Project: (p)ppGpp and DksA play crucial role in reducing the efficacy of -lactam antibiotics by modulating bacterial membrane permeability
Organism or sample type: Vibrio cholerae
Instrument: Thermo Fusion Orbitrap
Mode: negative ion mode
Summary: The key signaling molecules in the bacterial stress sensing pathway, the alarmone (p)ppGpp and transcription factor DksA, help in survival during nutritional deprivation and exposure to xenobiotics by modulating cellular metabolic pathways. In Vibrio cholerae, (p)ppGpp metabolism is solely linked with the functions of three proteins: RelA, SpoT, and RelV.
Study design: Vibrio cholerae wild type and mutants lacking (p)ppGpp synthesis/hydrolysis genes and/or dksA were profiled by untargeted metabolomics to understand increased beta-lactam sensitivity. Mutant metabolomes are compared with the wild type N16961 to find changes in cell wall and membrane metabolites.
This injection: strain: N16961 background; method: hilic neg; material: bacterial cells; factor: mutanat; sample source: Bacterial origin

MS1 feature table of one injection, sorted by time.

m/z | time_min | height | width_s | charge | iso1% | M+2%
301.2385 | 1.06 | 4.3e4 | 7 | - | - | -
329.1657 | 1.06 | 2.5e4 | 5 | - | - | -
379.2258 | 1.06 | 2.4e4 | 7 | - | - | -
296.2312 | 1.06 | 2.2e4 | 7 | - | - | -
239.2018 | 1.09 | 5.0e4 | 7 | - | - | -
205.1598 | 1.09 | 4.0e4 | 12 | - | - | -
574.4228 | 1.09 | 3.7e4 | 9 | - | - | -
255.1962 | 1.09 | 2.8e4 | 9 | - | - | -
314.0781 | 1.09 | 2.8e4 | 5 | - | - | -
339.1402 | 1.09 | 2.5e4 | 11 | - | - | -
825.4296 | 1.11 | 4.5e4 | 5 | - | - | -
287.2230 | 1.11 | 4.0e4 | 9 | - | - | -
515.2650 | 1.11 | 3.9e4 | 5 | - | - | -
221.1548 | 1.11 | 3.5e4 | 7 | - | - | -
313.2387 | 1.11 | 3.5e4 | 11 | - | - | -
351.2186 | 1.11 | 3.4e4 | 9 | - | - | -
185.1547 | 1.11 | 3.2e4 | 11 | - | - | -
224.0280 | 1.11 | 3.1e4 | 11 | - | - | -
225.0252 | 1.11 | 2.6e4 | 7 | - | - | -
311.2229 | 1.11 | 2.5e4 | 7 | - | - | -
323.2227 | 1.11 | 1.7e4 | 12 | - | - | -
395.2439 | 1.14 | 3.5e4 | 11 | - | - | -
329.1527 | 1.14 | 2.9e4 | 5 | - | - | -
227.1649 | 1.14 | 1.7e4 | 9 | - | - | -
565.2203 | 1.14 | 1.5e4 | 7 | - | - | -
193.0870 | 1.14 | 1.2e4 | 9 | - | - | -
139.0035 | 1.14 | 1.1e4 | 9 | - | - | -
166.0403 | 1.17 | 4.9e4 | 11 | - | - | -
284.1658 | 1.17 | 4.0e4 | 9 | - | - | -
167.0363 | 1.17 | 3.8e4 | 12 | - | - | -
163.0400 | 1.17 | 2.9e4 | 7 | - | - | -
158.0610 | 1.17 | 2.7e4 | 11 | - | - | -
225.1497 | 1.17 | 2.5e4 | 11 | - | - | -
149.0094 | 1.17 | 2.5e4 | 9 | - | - | -
126.0171 | 1.17 | 2.2e4 | 12 | - | - | -
333.2075 | 1.17 | 1.3e4 | 9 | - | - | -
589.2655 | 1.17 | 1.3e4 | 7 | - | - | -
177.0920 | 1.17 | 1.1e4 | 18 | - | - | -
209.1547 | 1.20 | 5.0e4 | 7 | - | - | -
135.8946 | 1.20 | 4.5e4 | 18 | - | - | -
137.9177 | 1.20 | 3.3e4 | 7 | - | - | -
136.0403 | 1.20 | 2.7e4 | 11 | - | - | -
145.9496 | 1.20 | 2.4e4 | 7 | - | - | -
132.9000 | 1.20 | 1.9e4 | 16 | - | - | -
315.1453 | 1.20 | 1.3e4 | 9 | - | - | -
283.1916 | 1.20 | 9.6e3 | 9 | - | - | -
115.0035 | 1.23 | 4.9e4 | 9 | - | - | -
187.1339 | 1.23 | 4.6e4 | 7 | - | - | -
119.9468 | 1.23 | 4.4e4 | 11 | - | - | -
113.0606 | 1.23 | 2.8e4 | 11 | - | - | -
155.0712 | 1.23 | 2.7e4 | 11 | - | - | -
185.0819 | 1.23 | 2.5e4 | 11 | - | - | -
199.1340 | 1.23 | 2.4e4 | 9 | - | - | -
285.2072 | 1.23 | 2.4e4 | 14 | - | - | -
83.0249 | 1.23 | 1.7e4 | 35 | - | - | -
99.0450 | 1.23 | 1.6e4 | 9 | - | - | -
112.9878 | 1.23 | 1.5e4 | 30 | - | - | -
141.0920 | 1.23 | 1.3e4 | 16 | - | - | -
71.0137 | 1.23 | 1.2e4 | 39 | - | - | -
85.0293 | 1.23 | 8.6e3 | 44 | - | - | -
746.4985 | 1.26 | 3.1e4 | 9 | - | - | -
177.0556 | 1.26 | 2.8e4 | 7 | - | - | -
129.0192 | 1.26 | 2.7e4 | 11 | - | - | -
317.1607 | 1.26 | 2.5e4 | 7 | - | - | -
257.1760 | 1.26 | 2.2e4 | 11 | - | - | -
812.4865 | 1.26 | 2.2e4 | 11 | - | - | -
241.1083 | 1.26 | 1.5e4 | 7 | - | - | -
329.1607 | 1.26 | 1.4e4 | 11 | - | - | -
375.2027 | 1.26 | 1.4e4 | 7 | - | - | -
345.1556 | 1.26 | 1.2e4 | 11 | - | - | -
242.9854 | 1.26 | 1.2e4 | 51 | - | - | -
359.1714 | 1.26 | 1.1e4 | 9 | - | - | -
167.8775 | 1.26 | 8.0e3 | 21 | - | - | -
634.4459 | 1.29 | 3.6e4 | 7 | - | - | -
159.1025 | 1.29 | 3.3e4 | 7 | - | - | -
185.1183 | 1.29 | 2.7e4 | 9 | - | - | -
145.0869 | 1.29 | 2.7e4 | 7 | - | - | -
99.0086 | 1.29 | 2.5e4 | 9 | - | - | -
259.1544 | 1.29 | 2.2e4 | 12 | - | - | -
243.1239 | 1.29 | 2.0e4 | 9 | - | - | -
199.0976 | 1.29 | 2.0e4 | 9 | - | - | -
369.1921 | 1.29 | 2.0e4 | 7 | - | - | -
691.5007 | 1.29 | 2.0e4 | 7 | - | - | -
273.1345 | 1.29 | 2.0e4 | 7 | - | - | -
215.0925 | 1.29 | 1.9e4 | 7 | - | - | -
329.2335 | 1.29 | 1.8e4 | 9 | - | - | -
173.1183 | 1.29 | 1.8e4 | 9 | - | - | -
227.1290 | 1.29 | 1.7e4 | 9 | - | - | -
261.1345 | 1.29 | 1.7e4 | 7 | - | - | -
201.1133 | 1.29 | 1.6e4 | 9 | - | - | -
275.1502 | 1.29 | 1.4e4 | 9 | - | - | -
315.1815 | 1.29 | 1.3e4 | 9 | - | - | -
287.1502 | 1.29 | 1.3e4 | 9 | - | - | -
229.1446 | 1.29 | 1.2e4 | 7 | - | - | -
730.5039 | 1.29 | 1.1e4 | 7 | - | - | -
285.1343 | 1.29 | 1.1e4 | 9 | - | - | -
271.1190 | 1.29 | 1.0e4 | 7 | - | - | -
259.1188 | 1.29 | 9.9e3 | 9 | - | - | -
345.1921 | 1.29 | 9.2e3 | 11 | - | - | -
343.1764 | 1.29 | 9.1e3 | 7 | - | - | -
357.1920 | 1.29 | 9.0e3 | 9 | - | - | -
387.2026 | 1.29 | 8.9e3 | 9 | - | - | -
201.0769 | 1.29 | 8.9e3 | 12 | - | - | -
159.0661 | 1.29 | 8.3e3 | 16 | - | - | -
157.0869 | 1.32 | 4.5e4 | 11 | - | - | -
342.2400 | 1.32 | 4.5e4 | 5 | - | - | -
227.0132 | 1.32 | 4.3e4 | 5 | - | - | -
78.9187 | 1.32 | 3.7e4 | 7 | - | - | -
407.2207 | 1.32 | 3.4e4 | 7 | - | - | -
224.1657 | 1.32 | 3.3e4 | 7 | - | - | -
80.9166 | 1.32 | 3.3e4 | 9 | - | - | -
435.2519 | 1.32 | 3.0e4 | 7 | - | - | -
195.0411 | 1.32 | 2.9e4 | 5 | - | - | -
127.0399 | 1.32 | 2.9e4 | 9 | - | - | -
171.0661 | 1.32 | 2.8e4 | 7 | - | - | -
313.1294 | 1.32 | 2.6e4 | 11 | - | - | -
245.0603 | 1.32 | 2.4e4 | 7 | - | - | -
704.4875 | 1.32 | 2.4e4 | 7 | - | - | -
161.0818 | 1.32 | 2.1e4 | 5 | - | - | -
157.0504 | 1.32 | 2.1e4 | 9 | - | - | -
632.4302 | 1.32 | 1.9e4 | 7 | - | - | -
127.0763 | 1.32 | 1.8e4 | 12 | - | - | -
187.0975 | 1.32 | 1.8e4 | 11 | - | - | -
165.0556 | 1.32 | 1.8e4 | 9 | - | - | -
199.0724 | 1.32 | 1.6e4 | 7 | - | - | -
702.4720 | 1.32 | 1.6e4 | 7 | - | - | -
145.0141 | 1.32 | 1.5e4 | 11 | - | - | -
114.0559 | 1.32 | 1.1e4 | 14 | - | - | -
100.0038 | 1.32 | 1.1e4 | 11 | - | - | -
173.0818 | 1.32 | 9.6e3 | 12 | - | - | -
141.9967 | 1.32 | 9.4e3 | 16 | - | - | -
124.0402 | 1.32 | 8.7e3 | 23 | - | - | -
139.9754 | 1.32 | 7.7e3 | 21 | - | - | -
74.0245 | 1.32 | 7.6e3 | 34 | - | - | -
624.4345 | 1.35 | 3.3e4 | 9 | 1 | 53 | -
117.0555 | 1.35 | 2.8e4 | 12 | - | - | -
627.4091 | 1.35 | 2.5e4 | 9 | - | - | -
234.9759 | 1.35 | 2.5e4 | 20 | - | - | -
500.6578 | 1.35 | 2.5e4 | 7 | - | - | -
314.2087 | 1.35 | 2.3e4 | 9 | - | - | -
381.2510 | 1.35 | 1.6e4 | 9 | - | - | -
328.2244 | 1.35 | 1.6e4 | 9 | - | - | -
140.9860 | 1.35 | 1.0e4 | 23 | - | - | -
72.9929 | 1.35 | 9.1e3 | 11 | - | - | -
391.0211 | 1.35 | 6.7e3 | 35 | - | - | -
232.9755 | 1.38 | 4.7e4 | 16 | - | - | -
338.2451 | 1.38 | 4.3e4 | 11 | 1 | 22 | -
202.9874 | 1.38 | 3.1e4 | 18 | - | - | -
201.0255 | 1.38 | 2.8e4 | 16 | - | - | -
257.0071 | 1.38 | 2.1e4 | 20 | - | - | -
375.2191 | 1.38 | 1.4e4 | 11 | - | - | -
218.9598 | 1.38 | 8.4e3 | 9 | - | - | -
143.0348 | 1.38 | 7.2e3 | 28 | - | - | -
143.9155 | 1.41 | 3.6e4 | 12 | - | - | -
134.0471 | 1.41 | 3.0e4 | 25 | - | - | -
456.1811 | 1.41 | 2.7e4 | 12 | - | - | -
231.9504 | 1.41 | 2.0e4 | 11 | - | - | -
569.2651 | 1.41 | 1.7e4 | 12 | - | - | -
327.0724 | 1.41 | 9.0e3 | 16 | - | - | -
324.9138 | 1.41 | 8.3e3 | 11 | - | - | -
88.0402 | 1.41 | 7.3e3 | 37 | - | - | -
259.0042 | 1.41 | 6.3e3 | 19 | - | - | -
279.2332 | 1.41 | 5.9e3 | 28 | - | - | -
338.9295 | 1.41 | 5.3e3 | 7 | - | - | -
225.1609 | 1.44 | 4.5e4 | 12 | - | - | -
176.0386 | 1.44 | 3.9e4 | 21 | - | - | -
160.9412 | 1.44 | 2.1e4 | 9 | - | - | -
116.9723 | 1.44 | 2.1e4 | 14 | - | - | -
134.9433 | 1.44 | 2.0e4 | 21 | - | - | -
262.0359 | 1.44 | 1.8e4 | 11 | - | - | -
99.9256 | 1.44 | 1.6e4 | 62 | - | - | -
296.0825 | 1.44 | 1.5e4 | 11 | - | - | -
958.5183 | 1.44 | 1.1e4 | 7 | 2 | 122 | -
106.0409 | 1.44 | 1.1e4 | 46 | - | - | -
130.0872 | 1.44 | 1.1e4 | 41 | - | - | -
342.0880 | 1.44 | 1.0e4 | 9 | - | - | -
184.9858 | 1.44 | 9.4e3 | 9 | - | - | -
314.8851 | 1.44 | 9.3e3 | 11 | - | - | -
282.8089 | 1.44 | 9.0e3 | 11 | - | - | -
118.9694 | 1.44 | 8.6e3 | 16 | - | - | -
213.1861 | 1.44 | 7.6e3 | 14 | - | - | -
192.9586 | 1.44 | 7.5e3 | 19 | - | - | -
254.9681 | 1.44 | 7.1e3 | 16 | - | - | -
134.9255 | 1.44 | 6.2e3 | 7 | - | - | -
226.9366 | 1.44 | 6.1e3 | 9 | - | - | -
133.0505 | 1.47 | 3.7e4 | 11 | - | - | -
162.0784 | 1.47 | 3.2e4 | 14 | - | - | -
174.0230 | 1.47 | 2.7e4 | 18 | - | - | -
229.9889 | 1.47 | 2.6e4 | 9 | - | - | -
144.9732 | 1.47 | 2.4e4 | 34 | - | - | -
120.9276 | 1.47 | 2.1e4 | 14 | - | - | -
91.0035 | 1.47 | 2.0e4 | 23 | - | - | -
356.1036 | 1.47 | 1.9e4 | 14 | - | - | -
102.9566 | 1.47 | 1.8e4 | 18 | - | - | -
93.0344 | 1.47 | 1.3e4 | 12 | - | - | -
290.8406 | 1.47 | 1.3e4 | 12 | - | - | -
314.7310 | 1.47 | 1.1e4 | 12 | - | - | -
236.9713 | 1.47 | 1.1e4 | 18 | - | - | -
268.1669 | 1.47 | 1.0e4 | 12 | - | - | -
292.8378 | 1.47 | 1.0e4 | 11 | - | - | -
